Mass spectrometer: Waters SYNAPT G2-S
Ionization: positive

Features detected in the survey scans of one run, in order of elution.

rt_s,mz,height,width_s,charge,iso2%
558,267.133,1.5e3,15,-,-
558,275.159,9.1e2,16,-,-
558,136.061,7.1e2,9,-,-
558,268.299,6.9e2,20,-,-
558,253.155,5.2e2,9,-,-
559,412.123,1.5e3,5,-,-
559,426.138,1.2e3,4,-,-
559,611.180,5.3e2,10,-,-
559,687.203,5.1e2,27,-,-
559,110.060,4.4e2,6,-,-
559,238.154,4.3e2,7,-,-
561,180.102,1.1e3,12,-,-
561,347.155,8.2e2,4,-,-
561,247.104,6.9e2,10,-,-
561,362.369,6.8e2,19,-,-
561,112.050,4.6e2,4,-,-
561,399.163,4.4e2,11,-,-
562,279.685,1.6e3,16,1,-
562,262.102,6.9e2,4,-,-
562,283.128,4.1e2,19,-,-
563,319.125,9.5e2,6,-,-
563,301.114,4.0e2,6,-,-
564,134.027,2.0e3,14,1,7
564,686.189,6.3e2,11,-,-
564,245.056,4.3e2,6,-,-
564,303.064,4.1e2,11,-,-
564,133.062,4.1e2,11,-,-
565,280.187,6.8e2,15,-,-
565,144.102,4.2e2,35,-,-
565,458.127,4.2e2,8,-,-
565,611.187,4.0e2,15,-,-
566,255.104,6.8e2,15,-,-
567,189.086,4.8e2,6,-,-
567,293.169,4.0e2,16,-,-
568,182.080,1.9e3,6,-,-
568,358.112,1.8e3,6,1,-
568,138.055,7.0e2,32,-,-
568,304.160,6.0e2,5,-,-
568,248.111,6.0e2,13,-,-
568,213.123,4.2e2,16,-,-
568,241.116,4.0e2,16,-,-
569,428.174,1.8e3,8,1,-
569,268.165,1.0e3,12,-,-
569,200.037,5.3e2,15,-,-
569,208.169,5.1e2,43,-,-
570,410.164,1.4e3,8,1,-
570,264.053,4.7e2,27,-,-
571,210.112,1.2e3,17,-,-
571,268.301,6.3e2,5,1,-
571,273.118,5.3e2,15,-,-
571,290.145,5.1e2,5,-,-
571,142.050,4.9e2,5,-,-
571,124.087,3.9e2,11,-,-
573,273.144,1.1e3,14,-,-
573,331.146,6.8e2,12,-,-
573,406.168,5.7e2,6,-,-
574,152.056,9.0e2,5,-,-
574,385.145,5.2e2,5,-,-
574,533.217,4.5e2,6,-,-
575,180.088,2.1e3,5,-,-
575,249.144,1.4e3,7,-,-
575,749.277,6.7e2,11,-,-
575,227.110,6.1e2,22,-,-
575,305.144,4.0e2,11,-,-
576,526.125,2.1e3,9,-,-
576,243.042,1.7e3,4,-,-
576,186.022,1.6e3,18,-,-
576,289.048,1.2e3,5,-,-
576,688.168,1.0e3,9,-,-
576,307.058,7.1e2,5,-,-
576,495.096,7.1e2,4,-,-
576,271.037,5.9e2,6,-,-
576,214.017,5.0e2,7,-,-
576,272.075,4.2e2,5,-,-
576,179.033,4.1e2,4,-,-
577,290.086,2.0e3,6,-,-
577,308.097,1.2e3,5,-,-
577,672.192,1.2e3,5,-,-
577,819.282,8.0e2,8,1,-
577,470.148,6.8e2,12,-,-
577,158.950,4.4e2,18,-,-
577,277.138,4.0e2,5,-,-
578,819.292,5.9e2,8,1,-
578,283.139,5.3e2,10,-,-
579,128.034,9.7e2,4,-,-
579,204.086,5.7e2,11,-,-
579,146.044,4.8e2,7,-,-
579,314.036,4.3e2,5,-,-
580,280.963,1.4e3,8,-,-
580,348.138,9.9e2,11,-,-
580,270.010,5.7e2,3,-,-
580,398.068,5.5e2,7,-,-
580,762.217,5.2e2,36,-,-
580,182.987,4.9e2,10,-,-
581,205.154,1.9e3,21,-,-
581,833.238,1.6e3,55,-,-
581,416.858,5.4e2,11,-,-
582,313.015,9.5e2,7,-,-
582,394.073,9.4e2,4,-,-
582,327.030,5.1e2,6,-,-
582,202.017,5.0e2,10,-,-
582,314.032,4.4e2,8,-,-
582,204.032,4.4e2,18,-,-
583,760.218,2.0e3,53,-,-
583,238.038,1.2e3,10,-,-
583,610.182,1.1e3,25,-,-
583,507.058,7.2e2,3,-,-
583,296.097,6.9e2,11,-,-
583,245.113,6.0e2,10,-,-
583,284.120,5.6e2,5,-,-
583,221.011,4.5e2,7,-,-
585,250.037,8.2e2,16,-,-
585,199.107,7.8e2,16,-,-
585,687.198,6.4e2,25,-,-
585,284.122,5.2e2,9,-,-
585,244.128,4.6e2,12,-,-
586,189.135,5.4e2,22,-,-
587,759.219,2.3e3,54,-,-
587,761.217,9.6e2,43,-,-
587,576.756,7.1e2,8,2,-
587,221.013,4.7e2,5,-,-
587,836.237,4.4e2,11,-,-
588,685.200,1.8e3,57,-,-
588,341.047,1.7e3,5,1,-
588,834.237,1.3e3,25,-,-
588,534.097,1.2e3,5,1,-
588,192.050,4.6e2,12,-,-
589,206.044,6.7e2,18,-,-
589,277.150,5.7e2,8,-,-
589,616.254,5.5e2,12,-,-
590,240.268,1.1e3,45,-,-
590,507.060,9.2e2,4,-,-
590,394.072,8.5e2,4,1,-
590,491.085,8.2e2,4,-,-
590,223.144,5.0e2,9,-,-
590,256.117,4.5e2,11,-,-
591,284.330,8.0e2,50,1,-
591,289.150,7.9e2,24,-,-
591,313.138,5.0e2,10,-,-
592,126.055,2.0e3,44,-,-
592,219.133,6.1e2,12,-,-
592,248.139,4.3e2,12,-,-
593,156.065,9.3e2,33,-,-
593,147.113,9.0e2,15,-,-
593,276.154,8.8e2,6,-,-
593,236.148,8.6e2,9,-,-
593,142.086,6.7e2,6,-,-
593,487.504,4.8e2,6,-,-
594,170.081,7.3e2,47,-,-
594,123.055,5.7e2,5,-,-
594,290.134,4.8e2,5,-,-
594,197.140,4.7e2,8,-,-
595,150.979,9.4e2,4,-,-
595,229.031,5.8e2,5,-,-
595,413.077,3.9e2,7,-,-
596,129.018,8.8e2,7,-,-
596,327.096,4.8e2,8,-,-
597,230.982,1.7e3,9,-,-
597,393.982,1.4e3,6,-,-
597,438.978,1.2e3,7,-,-
597,328.957,1.2e3,5,-,-
597,201.956,8.9e2,6,-,-
597,210.060,8.6e2,5,-,-
597,361.008,8.0e2,7,-,-
597,845.008,6.8e2,5,-,-
597,636.816,6.4e2,7,-,-
597,124.991,4.3e2,10,-,-
599,652.981,1.1e3,6,-,-
599,317.018,9.0e2,6,-,-
599,186.991,8.1e2,7,-,-
599,139.002,4.6e2,7,-,-
600,829.028,2.2e3,7,1,34
600,505.006,2.0e3,17,-,-
600,427.002,1.1e3,6,-,-
600,734.978,9.9e2,6,1,-
600,230.991,9.4e2,18,-,-
600,542.953,6.8e2,9,-,-
601,532.999,1.7e3,4,2,-
601,283.029,1.7e3,8,1,-
601,638.002,1.3e3,7,1,50
601,599.055,1.2e3,9,1,31
601,171.030,1.2e3,6,-,-
601,153.003,8.0e2,7,-,-
601,437.988,6.2e2,7,-,-
601,633.972,4.5e2,9,2,-
601,507.005,4.3e2,13,-,-
602,143.031,2.2e3,6,-,-
602,322.001,2.1e3,5,2,-
602,195.050,2.0e3,8,1,-
602,430.499,1.9e3,5,-,-
602,489.024,1.9e3,6,1,-
602,645.994,1.9e3,5,-,-
602,101.008,1.8e3,6,-,-
602,195.014,1.8e3,5,-,-
602,327.019,1.8e3,9,1,23
602,273.045,1.7e3,7,-,-
602,213.036,1.7e3,7,-,-
602,127.024,1.6e3,8,-,-
602,680.998,1.5e3,5,2,-
602,419.014,1.5e3,5,2,-
